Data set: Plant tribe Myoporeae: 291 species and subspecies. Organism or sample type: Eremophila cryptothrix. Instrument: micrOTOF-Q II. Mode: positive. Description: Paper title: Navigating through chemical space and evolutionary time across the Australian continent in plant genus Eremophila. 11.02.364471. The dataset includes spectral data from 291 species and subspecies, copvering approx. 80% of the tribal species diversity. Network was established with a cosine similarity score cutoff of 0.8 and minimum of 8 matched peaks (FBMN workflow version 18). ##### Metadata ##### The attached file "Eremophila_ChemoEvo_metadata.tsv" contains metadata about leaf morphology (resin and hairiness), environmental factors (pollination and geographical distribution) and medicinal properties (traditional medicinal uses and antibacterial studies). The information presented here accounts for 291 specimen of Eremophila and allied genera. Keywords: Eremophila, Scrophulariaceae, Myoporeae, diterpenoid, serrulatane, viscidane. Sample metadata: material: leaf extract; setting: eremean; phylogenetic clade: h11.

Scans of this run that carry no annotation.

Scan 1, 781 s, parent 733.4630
(349.235,999);(317.209,913);(299.198,372);(331.225,210);(318.214,198);(350.240,190);(289.215,130);(300.202,73);(271.201,51);(332.226,51);(335.220,43);(351.243,31);(290.217,27)

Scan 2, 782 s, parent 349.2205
(299.199,999);(147.116,930);(253.193,922);(175.111,851);(271.205,688);(107.084,677);(95.085,603);(121.100,569);(159.116,559);(135.116,546);(133.101,497);(109.100,486);(281.187,447);(243.207,425);(81.069,422);(187.147,405);(197.130,405);(131.085,403);(173.130,395);(161.130,376);(93.068,374);(145.100,368);(211.145,359);(123.079,335);(149.131,327);(233.153,324);(119.086,303);(163.110,301);(157.098,297);(149.096,287);(289.212,283);(171.117,273);(137.095,269);(183.119,253);(189.125,252);(105.069,252)

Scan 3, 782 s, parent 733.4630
(349.235,999);(317.209,998);(299.199,356);(331.224,212);(350.239,211);(318.213,191);(289.214,124);(300.203,77);(271.202,44);(332.229,40);(351.249,39);(335.218,39);(333.238,37);(290.216,21);(313.216,20)

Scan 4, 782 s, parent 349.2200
(299.198,999);(253.193,871);(175.111,870);(147.116,835);(271.203,832);(95.085,742);(107.085,671);(135.116,654);(109.100,559);(81.068,545);(121.100,542);(159.116,529);(145.100,526);(161.131,515);(133.101,502);(281.188,491);(119.084,475);(187.147,459);(93.068,432);(163.111,383);(173.130,378);(243.209,373);(197.131,373);(211.146,363);(171.117,354);(105.069,336);(131.085,319);(157.101,316);(229.157,312);(183.118,310);(149.130,306);(123.079,283);(301.212,280);(289.216,277);(215.142,272);(69.068,269)

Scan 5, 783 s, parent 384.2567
(299.198,999);(317.209,437);(271.204,362);(253.193,316);(300.201,259);(289.216,253);(281.188,238);(175.111,173);(243.212,150);(95.085,124);(318.213,122);(233.155,117);(149.129,113);(272.209,105);(135.118,99);(121.101,98);(254.195,93);(147.116,91);(107.085,90);(255.208,84);(207.136,83);(301.211,81);(173.128,79);(197.130,79);(133.101,77);(145.098,70);(187.146,70);(109.100,70);(290.214,69);(159.114,67);(331.227,67);(161.131,66);(229.158,64);(243.134,64);(81.070,63);(161.093,58)

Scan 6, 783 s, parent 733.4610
(349.235,999);(317.209,988);(299.198,325);(331.225,208);(333.241,189);(350.238,183);(318.213,162);(351.250,121);(289.214,117);(300.201,60);(271.205,50);(335.219,40);(332.228,39);(319.223,30);(290.216,26);(301.212,21);(281.189,20)

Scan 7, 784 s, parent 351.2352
(301.214,999);(255.209,565);(273.218,444);(95.085,443);(107.085,360);(149.131,346);(283.203,337);(135.115,332);(159.116,327);(121.101,326);(147.116,303);(109.100,279);(133.101,246);(81.069,240);(302.218,237);(175.110,229);(93.069,214);(199.146,201);(137.095,188);(119.085,181);(161.130,181);(145.099,177);(123.116,167);(171.117,152);(177.125,147);(265.194,145);(213.161,140);(256.214,139);(105.069,136);(299.198,135);(185.133,128);(274.223,126);(149.095,126);(333.242,124);(157.100,124);(173.131,123)

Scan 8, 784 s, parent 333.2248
(301.216,999);(95.084,951);(255.208,883);(159.114,744);(107.084,677);(199.148,654);(273.221,651);(109.100,584);(145.102,575);(93.070,556);(283.205,539);(81.070,524);(133.101,477);(135.116,464);(121.101,434);(213.163,423);(149.130,417);(147.115,412);(131.086,379);(171.114,354);(185.133,354);(79.054,337);(157.099,324);(161.133,317);(119.085,314);(123.113,300);(143.083,300);(265.192,297);(91.053,292);(274.220,287);(177.124,278);(105.069,267);(173.132,262);(149.096,261);(256.211,247);(201.160,246)

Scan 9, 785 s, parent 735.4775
(333.240,999);(349.235,880);(317.209,876);(351.251,580);(299.199,293);(350.239,214);(331.225,198);(318.213,182);(334.243,182);(289.215,128);(301.214,120);(319.223,101);(352.254,89);(300.200,70);(271.204,45);(332.231,41);(335.225,37);(290.216,29);(302.216,21);(253.192,20)

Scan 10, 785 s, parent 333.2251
(255.211,999);(301.216,940);(273.221,875);(95.085,847);(107.085,675);(81.069,634);(93.069,616);(147.116,605);(121.099,595);(149.131,590);(109.099,580);(135.116,549);(133.099,533);(159.115,530);(185.131,521);(199.147,463);(283.203,407);(213.161,402);(145.100,387);(105.069,370);(173.130,370);(171.119,348);(137.094,348);(256.214,290);(119.085,283);(131.087,281);(302.218,264);(149.097,261);(69.069,239);(161.131,235);(223.146,231);(153.090,220);(157.103,219);(175.147,219);(143.088,214);(165.126,214)

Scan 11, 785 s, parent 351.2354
(301.213,999);(255.209,543);(273.219,476);(95.084,410);(283.204,384);(159.116,319);(121.100,293);(107.084,272);(149.132,260);(135.116,249);(147.115,222);(302.216,220);(109.101,217);(81.069,195);(133.101,194);(199.148,181);(161.130,171);(93.069,163);(333.239,155);(137.094,148);(119.084,140);(213.162,135);(145.100,135);(163.147,129);(185.132,128);(123.115,127);(173.131,124);(149.096,121);(177.127,120);(175.110,120);(265.191,109);(256.212,107);(274.218,105);(171.118,104);(165.127,102);(175.146,98)

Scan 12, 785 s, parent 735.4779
(333.240,999);(351.251,547);(349.235,445);(317.209,398);(299.200,147);(334.244,138);(301.214,107);(331.225,106);(350.238,103);(319.223,94);(352.255,79);(318.212,79);(289.213,65);(300.202,30);(271.200,25);(332.230,25);(335.221,22)

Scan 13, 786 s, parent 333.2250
(301.214,999);(255.209,870);(95.084,725);(273.219,671);(107.085,647);(121.099,556);(147.116,552);(93.070,524);(159.115,519);(81.070,516);(109.099,505);(135.116,480);(133.101,479);(199.146,421);(149.130,420);(185.131,386);(173.130,368);(213.160,363);(145.100,344);(283.204,343);(171.116,325);(105.069,307);(131.087,303);(149.094,280);(119.085,275);(157.100,252);(161.129,243);(175.146,237);(137.096,232);(302.215,228);(69.068,219);(123.115,204);(163.108,204);(79.053,183);(165.126,183);(125.095,181)

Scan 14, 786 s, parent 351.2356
(301.214,999);(255.209,514);(273.219,489);(95.085,351);(283.204,330);(159.116,289);(107.084,255);(109.100,248);(149.132,237);(121.100,234);(147.116,223);(302.217,205);(135.116,203);(81.069,176);(133.101,167);(185.130,157);(93.069,145);(199.146,145);(137.095,138);(173.131,129);(161.131,124);(119.084,119);(256.212,119);(213.162,119);(177.125,119);(149.096,117);(333.239,114);(123.116,111);(145.100,101);(111.080,96);(171.117,93);(163.148,92);(175.110,92);(175.146,89);(265.193,87);(245.223,86)

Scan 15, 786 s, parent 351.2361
(301.215,999);(255.209,570);(273.220,492);(283.204,384);(95.085,370);(159.116,266);(121.100,256);(149.132,256);(107.085,251);(147.115,239);(109.100,236);(135.117,202);(302.218,196);(133.100,181);(81.069,180);(199.148,162);(93.069,152);(333.241,145);(137.095,145);(185.132,141);(213.163,136);(161.132,133);(173.131,123);(123.116,117);(119.085,116);(177.126,110);(256.213,105);(145.100,103);(265.194,103);(149.095,102);(274.222,100);(175.147,95);(131.084,93);(165.125,92);(245.226,91);(163.147,89)

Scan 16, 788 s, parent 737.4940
(333.241,999);(351.251,528);(334.244,223);(352.254,132);(301.216,107);(319.225,91);(349.236,52);(317.210,51);(335.247,26);(302.219,23);(350.238,23);(318.211,22);(320.227,20)

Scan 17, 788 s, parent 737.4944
(333.241,999);(351.251,559);(334.243,229);(352.254,138);(301.215,114);(319.225,89);(349.235,48);(317.210,46);(302.219,28);(350.237,23);(320.228,22);(335.247,21)

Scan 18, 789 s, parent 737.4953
(333.240,999);(351.251,539);(334.243,242);(301.214,130);(352.254,120);(319.225,92);(349.235,51);(317.206,43);(335.243,30);(302.217,28);(320.228,22);(350.235,22)

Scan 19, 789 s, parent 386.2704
(301.215,999);(333.241,393);(273.219,325);(255.207,289);(283.204,278);(302.218,231);(334.241,96);(95.083,87);(149.130,76);(274.223,74);(315.234,74);(305.249,74);(319.224,71);(245.223,59);(185.129,56);(199.145,56);(213.163,54);(265.199,54);(159.115,52);(256.211,51);(109.102,49);(81.069,46);(121.103,44);(165.127,44);(161.131,43);(135.117,42);(163.146,41);(299.202,40);(123.115,39);(133.099,38);(145.099,38);(284.205,38);(241.154,37);(175.109,34);(173.131,33);(147.120,32)

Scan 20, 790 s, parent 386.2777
(301.214,999);(273.218,373);(333.240,362);(255.210,280);(302.217,244);(283.204,231);(319.224,122);(334.243,91);(121.102,88);(95.087,86);(256.209,82);(213.163,80);(159.114,75);(149.134,73);(274.222,67);(163.147,64);(199.148,57);(93.069,55);(109.099,55);(185.133,54);(291.227,53);(125.094,51);(161.132,48);(284.211,48);(315.233,46);(305.246,45);(177.122,45);(147.114,43);(265.192,43);(173.132,43);(137.096,42);(245.229,40);(107.085,40);(165.126,39);(123.112,38);(135.117,36)

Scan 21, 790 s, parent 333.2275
(255.209,999);(273.222,746);(301.215,744);(95.085,666);(121.099,634);(107.085,621);(109.100,605);(135.116,605);(147.115,587);(159.115,560);(81.068,501);(133.100,498);(93.071,497);(283.205,494);(185.130,490);(149.133,455);(213.163,423);(175.145,396);(199.145,378);(119.086,375);(145.098,365);(149.092,349);(171.115,346);(161.130,344);(105.067,313);(137.095,309);(157.099,292);(177.127,279);(302.218,254);(173.134,252);(131.087,249);(123.116,229);(67.052,220);(189.160,210);(265.201,206);(151.110,203)

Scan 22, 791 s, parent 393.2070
(376.255,999);(377.254,303);(191.142,153);(297.162,122);(201.126,121);(237.145,99);(219.136,87);(95.046,82);(175.151,73);(133.105,71);(209.151,63);(157.099,59);(119.089,58);(292.199,48);(121.100,46);(391.200,45);(391.243,45);(151.072,45);(293.181,42);(202.138,41);(175.114,39)

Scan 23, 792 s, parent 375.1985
(95.048,999);(83.048,538);(201.127,466);(315.190,376);(67.053,311);(191.141,254);(302.180,197);(113.098,192);(269.186,139);(293.189,135);(297.189,128);(202.130,112);(133.093,99);(173.128,90);(119.086,84);(159.114,84);(175.069,83);(233.154,82);(81.065,81);(119.048,78);(177.125,77);(135.082,74);(241.183,73);(271.164,73);(175.147,71);(161.133,70);(231.134,70);(209.127,69);(217.118,68);(151.069,67);(211.112,67);(203.135,65);(93.066,64);(271.287,63);(65.037,61);(287.206,61)

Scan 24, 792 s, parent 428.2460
(201.128,999);(297.170,845);(95.048,699);(191.142,613);(219.137,601);(113.095,573);(315.196,533);(237.145,416);(375.220,409);(95.083,285);(175.146,266);(231.139,253);(251.166,249);(269.185,221);(333.202,221);(119.084,206);(133.098,206);(202.131,191);(161.129,177);(209.147,164);(192.144,156);(241.194,140);(376.219,139);(255.162,138);(135.079,137);(193.160,131);(133.130,118);(298.177,116);(287.193,110);(221.156,106);(177.127,104);(173.131,101);(123.113,100);(203.141,88);(139.114,87);(233.165,86)

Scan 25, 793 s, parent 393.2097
(376.257,999);(191.144,521);(95.048,376);(219.139,357);(201.126,259);(297.168,250);(119.084,203);(133.103,202);(175.148,190);(95.083,154);(377.263,140);(251.159,136);(255.156,119);(192.151,114);(237.147,104);(173.130,95);(83.046,72);(80.060,70);(252.165,67);(113.101,62);(163.068,60);(298.180,60);(233.149,59);(209.148,57);(213.120,56);(161.128,56);(315.189,55);(203.171,54);(121.064,52);(245.164,52);(123.119,50);(163.115,50);(97.065,49);(109.101,49);(203.124,49);(242.212,49)

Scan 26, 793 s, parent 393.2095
(191.140,999);(376.259,982);(201.125,853);(95.049,724);(219.137,664);(297.165,621);(133.102,506);(175.147,306);(119.085,292);(377.265,269);(173.126,245);(255.156,227);(209.154,160);(315.191,136);(192.151,126);(83.049,122);(67.052,118);(113.099,116);(141.053,115);(220.136,115);(245.151,106);(237.143,102);(161.109,99);(298.170,98);(193.152,93);(123.121,82);(121.102,72);(176.152,72);(203.138,72);(233.154,72);(202.127,71);(81.071,69);(257.096,68);(134.101,66);(84.049,65);(251.175,62)

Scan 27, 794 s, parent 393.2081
(376.253,999);(95.049,930);(219.135,898);(201.124,812);(191.143,785);(297.174,534);(175.147,442);(133.099,428);(377.253,372);(119.085,349);(251.162,320);(255.158,287);(220.138,233);(67.055,199);(209.146,196);(298.169,188);(192.152,170);(113.093,161);(237.151,138);(203.147,132);(135.118,125);(177.132,124);(176.151,116);(121.108,114);(83.050,113);(147.114,112);(95.084,105);(256.157,103);(315.186,98);(163.145,87);(161.090,85);(378.245,84);(202.136,83);(133.143,82);(247.124,74);(252.176,74)

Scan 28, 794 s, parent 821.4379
(375.213,999);(393.220,601);(297.170,490);(376.222,333);(315.189,289);(309.163,230);(333.203,224);(113.100,187);(201.126,179);(357.199,179);(394.225,143);(298.177,131);(203.137,122);(411.239,98);(377.220,86);(175.148,81);(334.210,65);(231.135,63);(310.173,61);(237.149,58);(316.197,55);(205.155,54);(357.263,54);(232.134,52);(358.212,49);(412.279,49);(141.056,45);(265.133,44);(250.167,43);(288.201,43);(255.159,41);(263.161,40);(269.184,38);(246.152,37);(114.096,34);(281.164,34)

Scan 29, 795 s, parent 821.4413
(375.213,999);(297.173,484);(393.228,416);(309.169,250);(315.190,242);(113.096,216);(333.204,181);(376.209,171);(394.225,144);(357.202,140);(323.182,87);(201.127,82);(265.139,71);(377.225,68);(298.183,67);(334.209,64);(411.234,62);(305.199,62);(411.283,60);(245.158,57);(316.184,56);(269.181,52);(175.147,52);(375.332,51);(175.177,47);(281.164,47);(251.199,44);(310.179,43);(251.154,43);(219.149,42);(233.159,39);(202.134,38);(263.163,38);(203.141,38);(247.139,36);(135.084,34)

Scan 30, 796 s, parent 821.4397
(375.211,999);(297.171,437);(393.228,309);(113.095,252);(315.190,242);(333.204,131);(376.218,120);(357.201,117);(201.127,114);(394.223,111);(305.211,93);(309.169,89);(287.199,79);(237.152,77);(203.147,73);(334.205,73);(281.167,72);(323.203,72);(411.237,72);(298.181,69);(175.147,63);(811.709,50);(347.206,49);(247.135,45);(241.193,44);(204.118,38);(231.143,37);(255.170,37);(358.189,37)

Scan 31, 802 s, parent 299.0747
(266.055,999);(238.061,560);(284.070,284);(239.058,141);(267.066,105);(67.049,75);(269.035,65);(135.113,62);(286.092,57);(95.086,56);(254.075,52);(69.070,51);(285.060,50);(159.117,49);(255.082,48);(115.059,47);(105.070,44);(283.061,44);(221.137,43);(203.201,42)

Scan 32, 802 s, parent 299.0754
(266.056,999);(284.066,509);(238.062,410);(267.061,253);(239.057,118);(285.066,95);(269.045,62);(210.069,55);(268.054,49);(119.081,46);(254.048,45);(133.101,36);(153.045,35);(199.133,33);(107.096,32);(184.108,32);(219.225,31);(135.129,30);(170.103,27)

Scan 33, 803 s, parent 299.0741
(266.057,999);(238.061,452);(284.068,410);(267.057,203);(239.073,98);(285.069,84);(283.054,49);(255.067,41);(268.062,41);(210.072,40);(286.065,38);(93.070,37);(177.127,35);(232.114,33);(95.085,30);(147.043,29);(285.131,29);(154.082,29);(252.057,28);(108.020,28);(137.092,28);(273.274,26);(97.099,26);(240.065,26);(269.041,26);(129.072,25)

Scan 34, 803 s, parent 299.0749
(266.056,999);(238.061,611);(284.070,375);(267.058,213);(239.068,102);(285.078,83);(283.058,73);(268.078,50);(210.068,46);(91.057,39);(199.168,36);(119.088,35);(269.043,33);(211.073,33);(108.021,29);(121.104,28);(178.150,28);(225.048,28);(135.082,26);(196.856,26);(169.096,25);(105.030,25);(199.135,25)

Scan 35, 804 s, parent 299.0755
(266.056,999);(238.062,655);(284.067,563);(267.062,160);(239.064,105);(210.064,85);(285.068,82);(185.131,48);(283.063,47);(255.064,42);(284.207,39);(215.765,38);(254.061,37);(119.087,33);(160.082,30);(149.094,29);(79.058,28);(238.187,27);(199.133,27);(161.140,26);(136.014,25);(191.132,24);(123.105,22);(165.145,22);(239.141,22);(269.036,22);(108.020,21)

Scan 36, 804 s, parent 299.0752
(266.056,999);(238.064,445);(284.065,426);(267.060,127);(239.066,111);(285.068,111);(283.055,82);(255.059,50);(119.077,35);(105.075,26);(95.084,25);(210.061,24);(157.115,23);(283.103,23);(106.015,20);(197.134,20);(204.168,20)

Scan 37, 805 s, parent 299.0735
(266.057,999);(284.066,516);(238.063,504);(267.058,152);(210.058,94);(285.074,87);(239.061,87);(268.065,55);(255.065,44);(269.040,33);(283.062,28);(145.103,25);(286.081,24);(240.059,23);(81.068,22);(255.206,22)

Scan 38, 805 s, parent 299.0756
(266.056,999);(238.062,593);(284.067,472);(267.057,168);(285.071,93);(239.069,53);(283.060,49);(269.037,48);(255.062,43);(136.009,40);(210.059,37);(119.078,30);(254.057,30);(268.067,30);(157.097,27);(108.019,27);(147.050,26);(159.115,26);(210.090,26);(236.053,25);(255.178,25);(160.098,24)

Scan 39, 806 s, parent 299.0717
(266.055,999);(238.059,591);(284.067,534);(239.067,122);(267.057,115);(210.063,108);(285.076,106);(283.052,94);(111.079,48);(255.093,48);(283.121,46);(269.042,46);(175.110,45);(165.134,44);(95.047,43);(157.106,41);(173.129,38);(136.010,35);(215.140,34);(158.102,32)

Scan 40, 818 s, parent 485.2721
(163.036,999);(95.088,107);(164.040,106);(109.096,85);(149.126,71);(305.240,62);(131.083,54);(269.237,51);(259.243,45);(121.099,42);(135.107,39);(145.057,39);(151.115,37);(287.236,37);(93.074,36);(166.172,36);(455.403,35)
